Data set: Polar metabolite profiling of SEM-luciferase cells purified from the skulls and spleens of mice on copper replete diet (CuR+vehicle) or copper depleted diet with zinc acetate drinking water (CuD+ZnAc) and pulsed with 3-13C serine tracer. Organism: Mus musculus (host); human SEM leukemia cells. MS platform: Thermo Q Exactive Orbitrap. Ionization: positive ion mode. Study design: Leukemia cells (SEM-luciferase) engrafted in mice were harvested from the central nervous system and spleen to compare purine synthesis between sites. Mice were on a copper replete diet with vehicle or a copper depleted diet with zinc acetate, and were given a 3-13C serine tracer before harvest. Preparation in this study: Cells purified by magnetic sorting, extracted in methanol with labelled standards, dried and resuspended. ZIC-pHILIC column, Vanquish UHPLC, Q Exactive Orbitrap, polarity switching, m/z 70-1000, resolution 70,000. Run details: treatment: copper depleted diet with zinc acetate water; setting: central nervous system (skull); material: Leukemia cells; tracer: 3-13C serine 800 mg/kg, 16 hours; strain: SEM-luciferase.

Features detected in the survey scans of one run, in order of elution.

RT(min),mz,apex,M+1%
12.36,988.919,1.7e5,-
12.41,302.232,3.3e5,-
12.41,988.977,1.4e5,-
12.43,446.058,2.4e5,-
12.45,988.448,2.6e5,-
12.45,988.626,2.5e5,-
12.45,142.938,1.5e5,-
12.45,142.947,1.2e5,-
12.47,357.233,3.1e5,-
12.47,614.982,1.8e5,-
12.47,382.111,1.5e5,-
12.49,309.029,3.1e5,-
12.49,988.564,2.8e5,-
12.49,988.801,2.8e5,-
12.49,988.388,2.1e5,-
12.49,444.283,1.5e5,-
12.49,164.920,1.4e5,-
12.51,988.743,3.0e5,-
12.55,988.859,2.4e5,-
12.55,119.085,1.7e5,-
12.59,213.119,1.4e5,-
12.61,137.070,1.4e6,8
12.61,70.065,3.4e5,-
12.61,446.069,2.1e5,-
12.61,177.086,1.5e5,-
12.61,128.106,1.4e5,-
12.61,163.107,1.2e5,-
12.63,255.091,3.7e5,-
12.63,412.918,1.9e5,-
12.63,428.059,1.8e5,-
12.63,386.074,1.5e5,-
12.65,390.939,7.0e5,-
12.69,621.285,4.9e5,-
12.69,567.930,3.0e5,-
12.69,656.054,2.9e5,-
12.69,988.506,2.0e5,-
12.69,116.089,1.3e5,-
12.69,274.024,1.3e5,-
12.70,710.331,4.0e5,-
12.70,256.999,3.9e5,-
12.70,988.685,2.8e5,-
12.70,604.970,2.8e5,39
12.70,524.006,1.5e5,-
12.70,618.290,1.4e5,-
12.72,152.056,7.0e5,-
12.72,562.960,2.1e5,-
12.74,563.944,7.7e5,27
12.74,586.960,5.8e5,32
12.74,545.930,2.7e5,48
12.74,243.152,1.8e5,-
12.74,561.920,1.4e5,-
12.74,293.088,1.3e5,-
12.76,404.987,9.0e5,12
12.76,364.048,2.3e5,-
12.76,119.085,2.0e5,-
12.76,186.021,1.7e5,-
12.76,204.031,1.6e5,-
12.76,240.239,1.3e5,-
12.78,190.137,1.5e5,-
12.80,598.034,1.0e6,20
12.80,422.013,2.3e5,-
12.80,988.448,2.1e5,-
12.80,581.007,2.0e5,-
12.82,602.989,2.4e5,-
12.84,712.473,1.4e5,-
12.88,307.065,1.4e5,-
12.90,366.048,1.1e6,-
12.90,331.015,1.9e5,-
12.90,457.294,1.5e5,-
12.92,712.330,1.2e5,-
12.94,371.003,3.1e5,-
12.96,367.052,1.5e5,-
12.96,705.906,1.3e5,-
13.02,119.085,1.5e5,-
13.05,618.291,1.3e5,-
13.07,477.034,5.3e5,18
13.09,144.101,1.6e5,-
13.13,499.015,1.3e5,-
13.17,449.311,1.6e5,-
13.21,711.901,1.2e5,-
13.25,162.008,1.4e5,-
13.27,119.085,1.7e5,-
13.31,128.953,2.0e5,-
13.33,164.920,1.7e5,-
13.33,142.938,1.6e5,-
13.37,711.901,1.3e5,-
13.39,142.947,1.4e5,-
13.41,118.089,1.8e5,-
13.42,367.075,1.2e6,-
13.46,118.090,1.2e5,-
13.50,388.003,1.8e5,-
13.50,463.977,1.6e5,-
13.52,366.022,7.4e5,15
13.52,469.101,1.3e5,-
13.54,712.474,1.7e5,-
13.56,380.110,1.1e6,16
13.56,687.077,5.2e5,-
13.56,681.069,3.3e5,-
13.56,325.147,3.0e5,-
13.56,222.036,2.6e5,-
13.56,463.070,2.4e5,-
13.56,73.902,2.1e5,-
13.56,166.049,2.1e5,-
13.56,425.117,1.9e5,-
13.56,73.901,1.7e5,-
13.56,156.028,1.5e5,-
13.56,986.174,1.2e5,-
13.56,506.224,1.2e5,-
13.58,212.053,1.4e6,11
13.58,258.053,1.2e6,12
13.58,240.046,4.6e5,-
13.58,660.138,4.6e5,39
13.58,176.033,2.6e5,-
13.58,129.018,1.3e5,-
13.60,339.087,2.4e5,-
13.60,147.104,2.3e5,-
13.60,299.075,1.8e5,-
13.60,152.033,1.8e5,-
13.60,618.165,1.7e5,-
13.62,322.079,4.1e5,-
13.62,555.113,1.8e5,-
13.62,268.037,1.6e5,-
13.62,322.037,1.4e5,-
13.64,659.791,4.8e5,-
13.64,147.105,4.3e5,-
13.64,621.034,2.1e5,-
13.64,138.018,1.7e5,-
13.66,659.560,2.1e5,-
13.66,343.279,1.6e5,-
13.66,618.290,1.3e5,-
13.68,714.943,1.1e6,-
13.68,857.139,2.6e5,131
13.68,204.132,1.4e5,-
13.70,779.760,6.8e5,-
13.70,857.842,2.1e5,-
13.70,234.072,1.6e5,-
13.71,659.868,2.3e5,-
13.71,953.054,1.4e5,-
13.71,156.174,1.2e5,-
13.71,132.090,1.2e5,-
13.73,154.123,2.2e5,-
13.73,147.160,1.9e5,-
13.75,779.669,9.0e5,-
13.75,174.123,1.2e5,-
13.77,779.396,7.3e5,-
13.77,358.184,6.9e5,18
13.77,715.111,3.8e5,-
13.77,112.075,3.0e5,-
13.77,715.194,2.6e5,-
13.77,780.033,2.5e5,-
13.77,710.474,2.1e5,-
13.77,713.272,1.4e5,-
13.77,101.107,1.4e5,-
13.79,129.102,1.5e6,8
13.79,714.526,1.3e6,49
13.79,779.852,7.1e5,-
13.79,191.102,6.4e5,-
13.79,293.208,4.4e5,-
13.79,157.169,3.4e5,-
13.79,779.943,3.0e5,-
13.79,213.096,2.8e5,-
13.79,952.386,2.6e5,145
13.79,952.275,2.4e5,223
13.79,118.089,1.3e5,-
13.81,714.777,1.5e6,-
13.81,779.578,1.0e6,-
13.81,857.341,6.4e5,-
13.81,147.117,6.1e5,-
13.81,146.165,5.6e5,-
13.81,779.305,4.5e5,-
13.81,952.497,3.8e5,123
13.81,399.122,3.8e5,25
13.81,857.040,3.5e5,137
13.81,617.914,2.7e5,-
13.81,130.090,2.0e5,-
13.81,147.064,2.0e5,-
13.81,419.059,1.9e5,-
13.83,779.487,9.4e5,-
13.83,148.109,8.1e5,-
13.83,245.228,5.1e5,19
13.83,119.085,2.0e5,-
13.83,714.276,1.4e5,-
13.83,303.202,1.3e5,-
13.85,257.227,3.6e5,-
13.85,712.331,1.3e5,-
13.87,714.443,1.0e6,-
13.87,191.076,9.9e5,-
13.87,169.094,8.4e5,-
13.87,857.442,5.3e5,-
13.87,618.290,1.4e5,-
13.89,128.070,6.6e5,-
13.89,714.359,4.6e5,-
13.89,359.147,2.7e5,-
13.89,710.942,1.3e5,-
13.93,714.860,1.1e6,-
13.93,857.241,3.1e5,78
13.93,659.945,2.1e5,-
13.93,289.034,1.6e5,-
13.93,231.065,1.2e5,-
13.95,779.213,2.6e5,-
14.01,366.048,2.8e5,-
14.02,659.867,2.6e5,-
14.02,119.085,1.9e5,-
14.06,766.590,1.2e5,-
14.16,175.110,6.9e5,-
14.16,119.085,1.9e5,-
14.18,659.636,1.8e5,-
14.20,712.045,2.1e5,-
14.22,659.790,2.8e5,-
14.22,617.789,1.9e5,-
14.24,130.097,7.7e5,-
14.24,175.055,2.8e5,-
14.26,158.092,1.4e6,-
14.26,175.111,8.3e5,-
14.26,70.065,4.7e5,-
14.26,157.108,2.0e5,-
14.28,197.100,1.4e6,8
14.28,371.193,1.5e5,-
14.28,185.118,1.2e5,-
14.28,659.713,1.2e5,-
14.28,114.102,1.2e5,-
14.30,428.011,8.7e5,-
14.30,219.105,3.4e5,-
14.30,184.129,2.6e5,-
14.30,706.049,1.6e5,-
14.30,253.090,1.6e5,-
14.30,349.214,1.4e5,-
14.30,162.008,1.3e5,-
14.30,710.615,1.2e5,-
14.32,621.034,2.0e5,-
14.32,618.040,1.8e5,-
14.32,213.073,1.3e5,-
14.32,159.095,1.2e5,-
14.32,185.135,1.2e5,-
14.33,184.123,6.9e5,-
14.33,175.180,3.2e5,-
14.33,175.131,2.4e5,-
14.33,857.440,1.8e5,-
14.33,117.113,1.2e5,-
14.35,120.101,4.7e5,-
14.35,828.058,2.6e5,64
14.35,127.097,2.0e5,-
14.35,709.614,1.9e5,-
14.35,175.133,1.8e5,-
14.35,207.107,1.5e5,-
14.35,179.090,1.4e5,-
14.37,177.122,5.4e5,-
14.37,138.105,1.9e5,-
14.37,370.149,1.3e5,-
14.37,167.103,1.2e5,-
14.39,219.079,4.1e5,-
14.39,429.015,1.7e5,-
14.39,175.101,1.5e5,-
14.39,112.086,1.4e5,-
14.45,473.235,1.3e5,-
14.47,706.191,2.0e5,-
14.47,145.108,1.2e5,-
14.49,175.112,5.4e5,-
14.49,712.186,2.1e5,-
14.51,857.341,1.3e5,-
14.53,712.045,1.8e5,-
14.53,119.085,1.8e5,-
14.61,521.031,6.8e5,23
14.61,543.012,1.5e5,-
14.70,828.559,1.2e5,-
14.84,621.661,1.2e5,-
14.86,119.085,1.9e5,-
15.08,119.085,1.8e5,-
15.17,252.157,1.5e5,-
15.33,456.912,4.8e5,18
15.33,434.931,2.2e5,-
15.33,554.871,1.4e5,-
15.35,429.976,4.9e5,15
15.39,712.044,1.7e5,-
15.43,712.187,1.3e5,-
15.47,119.085,2.2e5,-
15.47,705.906,1.3e5,-
15.49,284.187,1.4e5,-
15.50,710.475,2.3e5,-
15.50,714.777,1.4e5,-
15.50,708.481,1.4e5,-
15.54,714.860,1.4e5,-
15.56,617.789,1.6e5,-
15.58,618.040,2.6e5,-
15.64,119.085,2.3e5,-
15.72,714.443,1.6e5,-
15.76,709.615,2.0e5,-
15.78,621.159,2.0e5,-
15.90,798.967,1.4e5,-
15.90,269.203,1.3e5,-
15.90,714.861,1.2e5,-
15.92,436.317,1.8e5,-
15.92,618.165,1.8e5,-
15.99,712.473,1.3e5,-
16.03,714.945,1.2e5,-
16.07,710.331,2.7e5,-
16.07,706.336,1.4e5,-
16.07,830.725,1.4e5,-
16.09,431.359,4.7e5,30
16.09,339.329,4.6e5,-
16.09,296.034,2.9e5,-
16.09,211.167,2.6e5,-
16.09,119.085,2.4e5,-
16.09,621.536,2.2e5,-
16.09,116.045,1.8e5,-
16.09,712.187,1.8e5,-
16.11,617.915,2.0e5,-
16.13,289.239,3.0e5,-
16.13,828.560,1.6e5,-
16.13,827.724,1.2e5,-
16.15,710.188,4.2e5,-
16.17,190.107,1.8e5,-
16.19,245.188,1.7e5,-
16.19,330.250,1.3e5,-
16.21,324.203,4.0e5,20
16.21,119.085,2.2e5,-
16.23,827.891,2.1e5,128
16.23,339.248,1.8e5,-
16.23,247.082,1.3e5,-
16.23,706.193,1.3e5,-
16.25,383.380,2.3e5,-
16.25,621.661,1.5e5,-
16.25,256.221,1.5e5,-
16.27,273.246,5.2e5,-
16.27,710.617,1.4e5,-
16.27,712.330,1.3e5,-
16.29,188.127,1.3e5,-
16.37,176.102,2.3e5,-
16.78,374.884,1.6e5,-
